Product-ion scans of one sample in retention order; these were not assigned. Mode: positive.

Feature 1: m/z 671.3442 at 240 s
m/z,INTENSITY
671.3455,10000

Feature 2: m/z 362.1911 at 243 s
m/z,INTENSITY
89.0607,4856
218.1526,5605
362.1919,10000

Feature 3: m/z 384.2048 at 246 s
m/z,INTENSITY
155.0654,571
234.0727,571
313.2013,820
381.7012,820
384.2042,10000

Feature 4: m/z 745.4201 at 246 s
m/z,INTENSITY
664.0311,163
745.4197,10000

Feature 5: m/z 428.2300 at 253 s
m/z,INTENSITY
133.0884,456
233.0747,689
277.0990,309
425.2226,1105
425.7270,808
426.2185,360
428.2291,10000

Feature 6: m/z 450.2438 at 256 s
m/z,INTENSITY
133.0854,497
144.0772,197
174.0699,162
177.1110,421
233.0691,246
277.0915,201
447.2335,1055
447.7380,648
448.2368,276
450.2430,10000

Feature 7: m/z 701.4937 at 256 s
m/z,INTENSITY
644.0099,1332
701.4927,10000

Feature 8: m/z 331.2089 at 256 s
m/z,INTENSITY
227.0793,233
227.1157,403
240.0893,250
243.1590,160
255.1126,1174
256.1157,182
283.1100,188
301.1166,236
329.1935,781
331.2084,10000

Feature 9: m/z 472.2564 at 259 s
m/z,INTENSITY
89.0605,472
133.0874,515
177.1118,228
189.0455,178
218.0973,168
288.1897,231
454.2767,164
469.2470,897
469.7490,620
472.2572,10000

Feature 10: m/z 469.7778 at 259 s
m/z,INTENSITY
89.0616,5639
123.0816,5499
133.0836,8713
144.0776,6142
177.1102,7928
290.2172,10000
321.1267,5784
330.9066,5925
468.2557,7285

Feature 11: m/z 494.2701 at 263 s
m/z,INTENSITY
300.1911,424
332.2181,451
333.0681,442
491.1581,3311
491.2617,965
492.1664,638
492.2949,1300
494.2684,10000

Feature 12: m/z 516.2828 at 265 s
m/z,INTENSITY
175.0943,266
177.1120,294
227.1017,346
513.7757,353
516.2830,10000

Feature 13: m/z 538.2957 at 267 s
m/z,INTENSITY
89.0601,149
133.0864,263
144.0777,124
177.1142,110
535.2828,138
535.7877,222
536.2927,177
538.2959,10000

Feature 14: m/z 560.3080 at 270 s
m/z,INTENSITY
89.0594,443
144.0751,404
177.1129,345
355.0362,375
558.3077,404
560.3093,10000

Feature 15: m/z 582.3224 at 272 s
m/z,INTENSITY
89.0585,160
133.0856,463
144.0762,287
177.1115,145
188.1026,187
579.3174,268
579.8148,242
580.3009,178
582.3215,10000

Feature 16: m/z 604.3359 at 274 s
m/z,INTENSITY
89.0603,389
133.0843,368
177.1117,331
221.1376,233
601.3229,253
601.8220,317
602.2607,149
602.3358,149
604.3345,10000

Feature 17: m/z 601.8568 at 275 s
m/z,INTENSITY
133.0879,3218
188.0969,2375
299.1388,10000
301.1178,4624
599.2670,2876

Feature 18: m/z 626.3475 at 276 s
m/z,INTENSITY
477.9912,257
478.9897,434
540.0078,324
541.0106,848
542.0126,334
559.0170,274
622.0342,504
623.0320,10000
624.0336,2646
626.3479,2546

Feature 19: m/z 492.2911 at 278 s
m/z,INTENSITY
346.2410,1499
348.2195,585
492.2968,10000

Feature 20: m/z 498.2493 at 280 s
m/z,INTENSITY
354.2797,10000
355.2834,2150
372.2910,2405
373.2922,885
400.2816,1495
452.2440,3867
453.2475,1039
454.2465,399
496.2468,457

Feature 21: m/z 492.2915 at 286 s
m/z,INTENSITY
133.0864,540
285.1193,849
364.2526,791
474.2849,1010
492.2958,10000

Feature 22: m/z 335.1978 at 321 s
m/z,INTENSITY
84.9595,649
103.0550,788
105.0707,10000
106.0724,1060
224.9981,503
231.1339,974
243.1350,1404
318.2405,583
333.1577,563
335.1951,3735

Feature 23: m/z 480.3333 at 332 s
m/z,INTENSITY
316.2628,7744
317.2654,1844
334.2809,404
480.3329,10000

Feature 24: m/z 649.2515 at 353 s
m/z,INTENSITY
205.1018,615
255.1110,929
299.1375,10000
300.1458,1897
301.1487,549
326.1253,811
647.4084,576
649.2436,1072

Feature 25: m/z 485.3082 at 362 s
m/z,INTENSITY
482.2770,883
483.2864,1464
485.3077,10000

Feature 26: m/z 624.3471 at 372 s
m/z,INTENSITY
255.2106,1057
256.2161,201
273.2215,235
393.9703,279
455.9890,197
475.9939,257
477.9886,458
540.0056,1199
558.0150,393
622.0286,10000

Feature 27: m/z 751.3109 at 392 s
m/z,INTENSITY
335.2173,248
337.1045,2417
338.1096,466
437.1926,10000
438.1984,2139
439.2037,451

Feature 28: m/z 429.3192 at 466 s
m/z,INTENSITY
95.0874,669
109.0992,247
135.1201,316
261.1355,247
311.2915,1915
312.2990,350
339.2181,328
371.1877,565
373.2314,394
429.3171,10000

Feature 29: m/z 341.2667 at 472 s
m/z,INTENSITY
298.2660,624
341.2672,10000

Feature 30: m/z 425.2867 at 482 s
m/z,INTENSITY
109.1014,473
207.0598,468
281.1374,773
311.2950,380
365.1968,1115
366.2063,511
425.2870,10000

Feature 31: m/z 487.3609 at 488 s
m/z,INTENSITY
221.0327,143
263.0486,790
264.0481,114
319.1086,1017
320.1126,314
375.1735,2343
376.1755,314
431.3521,181
485.2888,116
487.3601,10000

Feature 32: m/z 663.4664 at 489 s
m/z,INTENSITY
136.0618,512
663.4665,10000

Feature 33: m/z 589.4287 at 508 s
m/z,INTENSITY
80.9485,672
587.4040,528
587.5473,622
589.4286,10000

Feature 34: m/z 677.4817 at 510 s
m/z,INTENSITY
80.9509,604
216.9228,516
343.2234,583
677.4821,10000

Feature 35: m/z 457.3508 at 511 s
m/z,INTENSITY
80.9470,259
123.0422,140
343.2225,1161
345.2347,247
346.2346,155
457.3508,10000

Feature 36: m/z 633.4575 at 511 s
m/z,INTENSITY
283.2609,572
337.1980,476
343.2240,1261
344.2256,620
345.2350,807
633.4544,10000

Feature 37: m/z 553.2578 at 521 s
m/z,INTENSITY
298.3500,238
419.1831,680
420.1931,190
521.3170,76
540.1595,141
550.4609,79
550.6301,3965
551.3599,101
551.6344,2047
553.2559,10000

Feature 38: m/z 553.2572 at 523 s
m/z,INTENSITY
298.3461,509
419.1851,797
550.6307,8286
551.3297,174
551.6331,4646
553.2560,10000

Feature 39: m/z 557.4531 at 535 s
m/z,INTENSITY
123.0420,416
133.1009,177
181.0833,492
195.0988,170
198.8610,170
223.0987,354
237.1114,175
301.2115,10000
302.2156,2054
555.3040,228

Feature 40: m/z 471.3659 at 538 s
m/z,INTENSITY
128.9548,272
151.0730,285
471.3660,10000

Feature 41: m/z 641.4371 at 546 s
m/z,INTENSITY
137.0574,950
179.0655,576
283.2640,1740
311.2947,2546
312.3003,818
329.1537,541
381.2975,611
638.6155,657
639.6239,605
641.4337,10000

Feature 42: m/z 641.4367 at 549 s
m/z,INTENSITY
197.0763,521
283.2618,2159
311.2962,3071
312.2985,483
325.1637,446
638.3881,489
638.6066,843
639.3359,446
639.6080,671
641.4362,10000

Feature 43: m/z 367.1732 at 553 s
m/z,INTENSITY
97.0693,3435
123.0418,10000

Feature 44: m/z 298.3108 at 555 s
m/z,INTENSITY
116.1067,529
298.3091,10000

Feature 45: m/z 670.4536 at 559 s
m/z,INTENSITY
80.9472,463
237.1116,439
255.1208,458
311.2961,833
312.2970,941
632.1647,793
668.6421,409
670.4605,10000

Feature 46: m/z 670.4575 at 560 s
m/z,INTENSITY
196.8644,390
283.2631,615
301.2119,399
311.1521,390
311.2971,1028
312.3008,629
313.2996,479
670.4561,10000

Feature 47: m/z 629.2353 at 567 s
m/z,INTENSITY
138.0643,331
184.8872,366
331.1020,10000
332.1071,1904
343.1033,4102
344.1060,763
387.2499,343
571.4575,296
626.4169,261
629.2374,480

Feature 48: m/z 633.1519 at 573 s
m/z,INTENSITY
184.8892,274
225.0604,402
281.0520,302
283.0514,310
286.0093,310
301.0576,267
355.0711,758
356.0660,445
357.0724,836
633.1509,10000

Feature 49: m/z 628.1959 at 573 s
m/z,INTENSITY
223.0641,3599
225.0446,2183
281.0512,1710
285.0094,2642
299.0624,3513
355.0697,10000
356.0700,3225
357.0654,2141
359.0292,1632
371.1021,1890

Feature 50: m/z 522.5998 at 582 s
m/z,INTENSITY
121.0983,326
221.1146,326
237.1102,529
270.3140,352
271.1165,337
522.5971,10000

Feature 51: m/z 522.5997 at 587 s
m/z,INTENSITY
80.9479,304
181.0858,376
184.8911,364
277.1401,242
353.1588,251
522.5991,10000

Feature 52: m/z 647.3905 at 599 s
m/z,INTENSITY
80.9494,531
140.0678,745
184.8891,1033
279.1228,440
284.8130,825
311.1447,463
647.3922,10000

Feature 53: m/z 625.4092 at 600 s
m/z,INTENSITY
331.9526,172
393.9718,274
455.9887,240
475.9927,290
477.9883,372
540.0076,1129
541.0088,170
558.0204,424
622.0291,10000
623.0328,2527

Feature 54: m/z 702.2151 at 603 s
m/z,INTENSITY
223.0634,3997
281.0550,1700
285.0113,2205
299.0622,3093
341.0171,2365
355.0698,10000
356.0698,3232
359.0276,3076
371.1027,2350
429.0888,2327

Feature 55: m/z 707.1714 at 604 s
m/z,INTENSITY
73.0485,342
123.0417,379
167.0582,379
184.8943,321
343.0204,367
355.0734,621
357.0687,734
358.0643,379
705.5037,376
707.1693,10000

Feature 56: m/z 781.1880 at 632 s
m/z,INTENSITY
281.0527,397
283.0498,314
355.0708,836
356.0710,645
357.0687,735
358.0726,338
359.0309,488
361.0274,331
431.0849,385
781.1884,10000

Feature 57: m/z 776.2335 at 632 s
m/z,INTENSITY
223.0644,2474
285.0093,2549
299.0622,5137
341.0168,1893
355.0704,10000
356.0723,3149
359.0266,1877
360.0298,1791
371.1030,3120
429.0893,1948

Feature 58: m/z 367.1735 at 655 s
m/z,INTENSITY
88.0768,5767
102.0934,8359
144.1379,5557
163.0718,5186
179.1022,4656
193.0853,5239
223.0906,10000
237.1087,6982
239.0871,4868
365.1922,7461

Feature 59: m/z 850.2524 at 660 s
m/z,INTENSITY
223.0636,2339
281.0505,1453
299.0625,4060
341.0176,1436
355.0710,10000
356.0718,3367
357.0690,2467
359.0284,3384
371.1014,4346
429.0904,1663

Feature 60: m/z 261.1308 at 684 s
m/z,INTENSITY
210.8883,983
212.8754,614
219.1215,578
228.8881,614
259.1202,773
261.1304,10000

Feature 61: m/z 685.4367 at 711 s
m/z,INTENSITY
685.3058,52
685.4371,10000

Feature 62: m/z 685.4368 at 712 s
m/z,INTENSITY
685.4370,10000

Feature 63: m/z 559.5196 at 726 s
m/z,INTENSITY
123.0422,626
183.0609,334
197.0770,477
237.1080,350
251.1276,286
255.1176,381
265.1046,366
267.1213,350
557.4968,299
559.5174,10000

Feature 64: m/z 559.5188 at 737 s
m/z,INTENSITY
123.0417,1080
132.9877,403
137.0566,340
181.0844,380
197.0788,351
223.0956,575
255.1192,435
295.1495,351
557.4458,482
559.5178,10000

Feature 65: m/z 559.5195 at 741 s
m/z,INTENSITY
123.0428,787
132.9903,509
181.0839,653
193.0833,551
197.0842,506
235.1323,485
267.1170,576
557.4438,558
557.4890,653
559.5176,10000

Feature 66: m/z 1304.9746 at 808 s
m/z,INTENSITY
230.8909,792
622.0269,1342
683.9473,2032
685.9496,839
701.9583,10000
702.9628,1335
703.9603,4714
711.9517,2307
713.9546,1230
1304.9623,1531

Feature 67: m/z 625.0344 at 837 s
m/z,INTENSITY
393.9697,305
413.9780,174
455.9883,209
475.9935,264
477.9895,382
540.0074,1194
541.0109,170
558.0170,430
622.0289,10000
623.0317,1790

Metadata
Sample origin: Homo sapiens
Instrument: maXis
Preparation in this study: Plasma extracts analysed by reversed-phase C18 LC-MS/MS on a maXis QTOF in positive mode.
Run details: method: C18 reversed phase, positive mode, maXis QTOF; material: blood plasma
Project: ONR - Human-Plasma - QTOF
Repository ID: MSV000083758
